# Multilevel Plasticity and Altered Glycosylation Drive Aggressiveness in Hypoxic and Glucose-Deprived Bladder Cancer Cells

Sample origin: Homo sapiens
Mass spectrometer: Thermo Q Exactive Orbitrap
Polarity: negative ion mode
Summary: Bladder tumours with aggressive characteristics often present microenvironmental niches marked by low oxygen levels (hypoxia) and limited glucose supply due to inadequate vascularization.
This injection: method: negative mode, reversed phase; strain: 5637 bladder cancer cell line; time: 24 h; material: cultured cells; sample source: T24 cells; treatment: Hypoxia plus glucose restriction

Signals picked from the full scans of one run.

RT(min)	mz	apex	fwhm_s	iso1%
5.42	178.964	1.4e5	18	-
5.42	92.919	1.4e5	64	-
5.42	121.906	9.3e4	88	-
5.42	241.916	9.0e4	7	-
5.42	279.862	8.7e4	10	-
5.44	714.154	5.6e5	8	30
5.44	265.878	5.2e5	13	-
5.44	536.230	4.9e5	8	-
5.44	125.898	4.7e5	166	-
5.44	129.975	4.0e5	359	-
5.44	940.532	4.0e5	5	-
5.44	528.296	3.9e5	8	-
5.44	195.894	3.8e5	275	-
5.44	574.166	3.2e5	8	-
5.44	730.126	3.1e5	8	-
5.44	536.284	2.9e5	8	-
5.44	913.513	2.9e5	5	41
5.44	292.898	2.6e5	13	-
5.44	145.862	2.6e5	208	-
5.44	620.170	2.5e5	9	-
5.44	590.255	2.4e5	8	-
5.44	162.931	2.4e5	368	-
5.44	278.943	2.2e5	220	-
5.44	248.888	2.1e5	10	-
5.44	542.228	2.1e5	8	-
5.44	205.923	2.0e5	280	-
5.44	151.904	2.0e5	31	-
5.44	202.961	2.0e5	34	-
5.44	143.909	1.9e5	295	-
5.44	199.170	1.9e5	9	-
5.44	582.200	1.8e5	6	-
5.44	130.874	1.8e5	46	-
5.44	189.865	1.6e5	159	-
5.44	556.200	1.6e5	6	-
5.44	682.217	1.6e5	5	-
5.44	325.834	1.6e5	270	-
5.44	154.974	1.5e5	8	-
5.44	151.896	1.5e5	42	-
5.44	544.249	1.4e5	5	-
5.44	591.156	1.4e5	8	-
5.44	184.950	1.2e5	46	-
5.44	108.988	1.1e5	12	-
5.44	178.920	1.0e5	207	-
5.44	189.870	9.5e4	8	-
5.44	134.914	8.3e4	33	-
5.46	138.906	4.5e5	310	-
5.46	572.244	3.6e5	8	-
5.46	604.199	3.6e5	8	-
5.46	652.183	2.8e5	9	-
5.46	135.912	2.2e5	389	-
5.46	139.872	2.2e5	54	-
5.46	569.249	2.1e5	8	-
5.46	568.231	2.0e5	5	-
5.46	238.859	1.8e5	12	-
5.46	178.904	1.4e5	195	-
5.46	729.129	1.4e5	5	-
5.46	631.221	1.3e5	6	-
5.46	124.885	1.2e5	58	-
5.46	137.909	1.0e5	361	-
5.46	211.098	7.7e4	8	-
5.48	161.875	4.1e5	409	-
5.48	484.338	4.0e5	10	-
5.48	230.986	3.3e5	8	-
5.48	223.029	3.1e5	6	-
5.48	484.299	3.0e5	8	-
5.48	187.846	2.6e5	16	-
5.48	174.942	2.6e5	27	-
5.48	267.875	1.9e5	14	-
5.48	340.989	1.7e5	7	-
5.48	219.176	1.4e5	384	-
5.48	197.874	1.0e5	12	-
5.48	169.907	8.6e4	114	-
5.48	199.894	8.0e4	23	-
5.51	373.097	3.4e5	14	-
5.51	357.979	2.3e5	8	-
5.51	405.013	1.7e5	5	-
5.51	240.059	1.6e5	6	-
5.51	178.992	1.1e5	25	-
5.51	358.974	9.6e4	111	-
5.51	122.032	9.5e4	166	-
5.51	241.218	9.3e4	8	-
5.51	224.891	8.9e4	14	-
5.51	218.881	8.9e4	8	-
5.51	156.030	8.4e4	83	-
5.51	163.872	7.9e4	12	-
5.51	171.066	7.8e4	189	-
5.53	187.876	2.6e5	21	-
5.53	179.922	2.6e5	237	-
5.53	122.987	1.2e5	18	-
5.53	289.039	1.1e5	8	-
5.53	161.933	1.0e5	54	-
5.53	216.895	8.8e4	18	-
5.53	193.911	8.0e4	17	-
5.53	101.924	7.3e4	26	-
5.53	157.863	6.7e4	13	-
5.55	188.895	2.7e5	304	-
5.55	187.852	1.4e5	73	-
5.55	176.952	1.3e5	368	-
5.55	209.086	8.3e4	8	-
5.57	160.976	4.2e5	393	-
5.59	140.985	4.2e5	502	-
5.59	380.867	1.2e5	34	-
5.59	256.839	9.9e4	43	-
5.59	185.082	9.0e4	14	-
5.59	322.892	8.8e4	61	-
5.59	148.942	7.6e4	25	-
5.59	378.846	7.5e4	13	-
5.59	306.860	6.9e4	13	-
5.61	253.145	3.6e5	7	-
5.61	197.020	1.7e5	7	-
5.61	209.155	1.4e5	5	-
5.61	440.817	1.1e5	62	-
5.61	276.898	1.1e5	71	-
5.61	320.903	9.9e4	303	-
5.61	403.832	8.5e4	61	-
5.61	288.807	8.3e4	37	-
5.61	171.020	6.7e4	28	-
5.61	338.842	6.3e4	12	-
5.64	101.951	2.7e5	360	-
5.64	255.161	1.7e5	9	-
5.64	191.929	1.6e5	292	-
5.64	146.948	1.4e5	23	-
5.64	190.943	1.4e5	23	-
5.64	224.928	1.0e5	18	-
5.64	112.991	7.5e4	18	-
5.64	534.806	7.2e4	55	-
5.64	284.919	7.0e4	10	-
5.66	176.961	1.9e5	56	-
5.66	357.827	1.1e5	87	-
5.66	467.836	1.0e5	62	-
5.66	190.935	9.1e4	97	-
5.66	241.921	8.4e4	16	-
5.66	362.875	7.0e4	17	-
5.66	370.839	7.0e4	8	-
5.66	326.905	6.7e4	42	-
5.66	197.906	6.7e4	16	-
5.68	295.156	1.9e5	8	-
5.68	354.868	1.9e5	68	-
5.68	330.808	1.6e5	257	-
5.68	267.899	1.0e5	22	-
5.68	279.863	7.9e4	18	-
5.70	94.994	1.7e5	7	-
5.70	438.823	9.3e4	55	-
5.70	252.904	8.8e4	39	-
5.70	308.771	7.1e4	17	-
5.70	324.880	6.8e4	29	-
5.70	392.850	6.5e4	29	-
5.72	187.849	1.9e5	24	-
5.72	456.789	1.5e5	60	-
5.72	190.915	1.2e5	16	-
5.72	396.790	1.1e5	64	-
5.72	405.865	9.1e4	62	-
5.72	283.876	8.9e4	42	-
5.72	329.845	8.3e4	57	-
5.72	241.880	8.2e4	7	-
5.72	296.884	7.8e4	25	-
5.72	408.790	7.2e4	33	-
5.72	296.831	6.6e4	25	-
5.72	371.870	6.3e4	13	-
5.74	174.944	2.9e5	18	-
5.74	174.971	2.2e5	5	-
5.74	214.865	1.8e5	18	-
5.74	174.964	1.4e5	113	-
5.74	214.891	1.3e5	17	-
5.74	290.935	1.1e5	152	-
5.74	189.846	1.1e5	33	-
5.74	289.939	1.0e5	154	-
5.74	341.848	9.6e4	59	-
5.77	220.896	3.1e5	201	-
5.77	354.892	2.2e5	274	-
5.77	215.165	1.9e5	12	-
5.77	454.822	1.1e5	113	-
5.77	221.843	9.2e4	16	-
5.77	103.039	8.9e4	237	-
5.77	264.875	6.4e4	39	-
5.77	387.878	5.6e4	7	-
5.79	172.958	5.0e5	457	-
5.79	130.983	3.0e5	419	-
5.79	309.172	1.9e5	16	-
5.79	333.208	1.2e5	5	-
5.79	159.982	8.4e4	172	-
5.79	146.944	8.2e4	63	-
5.79	373.098	6.9e4	8	-
5.79	127.039	5.6e4	9	-
5.81	251.166	2.7e5	8	-
5.81	155.026	1.6e5	469	-
5.81	324.847	9.9e4	47	-
5.81	296.000	9.6e4	5	-
5.81	370.839	6.2e4	20	-
5.83	273.067	3.6e5	8	-
5.83	289.039	2.9e5	8	-
5.83	418.997	1.6e5	8	-
5.83	150.946	1.5e5	403	-
5.83	403.026	1.1e5	5	-
5.83	277.916	8.7e4	99	-
5.83	225.150	8.6e4	5	-
5.83	290.057	8.4e4	5	-
5.83	353.850	7.8e4	25	-
5.83	197.963	6.9e4	8	-
5.85	324.865	1.4e5	63	-
